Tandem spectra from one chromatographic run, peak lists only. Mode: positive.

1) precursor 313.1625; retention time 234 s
(313.162 100)
(81.070 10)
(142.992 9)
(103.848 8)
(81.034 8)
(173.095 8)
(150.818 7)
(65.037 7)
(110.850 6)

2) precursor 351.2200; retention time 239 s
(102.091 100)
(113.058 78)
(58.908 72)

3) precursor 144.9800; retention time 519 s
(121.966 100)
(62.929 17)
(103.956 12)
(144.982 5)

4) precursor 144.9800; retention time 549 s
(121.966 100)
(62.930 18)
(103.956 11)
(144.982 5)

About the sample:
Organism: Homo sapiens
Instrument: Q Exactive
Sample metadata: material: saliva; time: 16:00 h; extract: 80% methanol
Title: SEED - Saliva Dataset
